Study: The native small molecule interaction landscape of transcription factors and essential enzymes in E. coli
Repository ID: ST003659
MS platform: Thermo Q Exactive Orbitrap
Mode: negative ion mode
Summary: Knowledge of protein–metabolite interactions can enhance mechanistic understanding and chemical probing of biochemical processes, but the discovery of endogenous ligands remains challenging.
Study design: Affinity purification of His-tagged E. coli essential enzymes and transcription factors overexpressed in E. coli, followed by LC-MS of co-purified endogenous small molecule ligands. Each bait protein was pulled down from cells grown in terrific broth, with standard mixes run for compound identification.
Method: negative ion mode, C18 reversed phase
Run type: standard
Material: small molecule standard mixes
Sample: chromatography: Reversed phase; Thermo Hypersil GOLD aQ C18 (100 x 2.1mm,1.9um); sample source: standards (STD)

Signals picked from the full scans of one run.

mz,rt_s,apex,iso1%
298.957,85,4.5e4,-
264.947,85,4.4e4,-
225.001,85,4.2e4,-
282.980,85,4.1e4,21
350.938,85,4.0e4,-
302.979,85,3.9e4,-
312.965,85,3.9e4,-
307.017,85,3.8e4,-
362.956,85,3.7e4,18
187.004,85,3.5e4,-
412.938,85,3.2e4,26
368.904,85,2.7e4,-
252.968,85,2.3e4,-
428.915,85,2.1e4,-
336.956,85,2.0e4,-
294.999,85,2.0e4,-
332.925,85,1.9e4,-
305.019,85,1.8e4,-
334.960,85,1.6e4,-
246.887,85,1.6e4,-
286.935,85,1.6e4,-
316.963,85,1.5e4,-
300.953,85,1.4e4,-
309.014,85,1.4e4,-
266.948,85,1.2e4,-
237.916,85,1.1e4,-
176.975,85,1.1e4,-
352.961,85,1.1e4,-
388.948,85,1.0e4,-
508.890,85,1.0e4,-
314.952,85,1.0e4,-
370.900,85,1.0e4,-
558.873,85,9.9e3,-
358.936,85,9.0e3,-
226.997,85,8.8e3,-
460.887,85,8.7e3,-
466.914,85,8.5e3,-
354.958,85,8.3e3,-
267.946,85,8.2e3,-
292.983,85,7.7e3,-
340.908,85,7.3e3,-
269.049,85,7.1e3,-
382.926,85,6.9e3,-
208.934,85,6.9e3,-
239.913,85,6.6e3,-
274.984,85,6.5e3,-
366.910,85,6.3e3,-
400.882,85,6.2e3,-
254.918,85,5.8e3,-
396.906,85,5.8e3,-
274.948,85,5.7e3,-
175.060,85,5.6e3,-
492.913,85,5.2e3,-
315.833,86,1.7e4,-
317.830,86,1.4e4,-
324.939,86,1.0e4,-
330.929,86,9.1e3,-
282.084,86,7.5e3,-
326.927,86,6.7e3,-
222.842,86,5.3e3,-
229.071,86,4.0e3,-
263.852,87,2.7e4,-
265.849,87,1.9e4,-
220.845,87,1.0e4,-
264.852,87,9.2e3,-
296.951,87,6.9e3,-
266.089,89,1.8e4,-
167.143,89,4.5e3,-
314.909,89,4.3e3,-
196.811,89,3.9e3,-
169.833,90,6.9e3,-
235.920,90,6.4e3,-
179.070,92,7.9e4,11
215.876,92,5.0e3,-
309.029,93,5.7e3,-
316.832,93,4.5e3,-
156.943,93,4.2e3,-
255.087,93,4.2e3,-
234.920,94,3.0e4,-
156.995,94,1.4e4,-
181.837,94,1.0e4,-
218.963,94,4.5e3,-
241.083,95,1.6e4,-
306.848,95,6.9e3,-
287.089,95,6.3e3,-
178.050,95,6.3e3,-
319.872,95,5.7e3,-
258.819,95,5.6e3,-
198.992,95,3.7e3,-
277.059,96,5.3e3,-
209.007,96,4.3e3,-
259.013,97,1.1e4,-
243.069,97,1.1e4,-
256.822,97,5.9e3,-
215.914,97,5.6e3,-
229.071,97,4.2e3,-
222.984,97,3.8e3,-
190.014,97,3.8e3,-
183.102,97,3.8e3,-
392.851,99,6.1e3,-
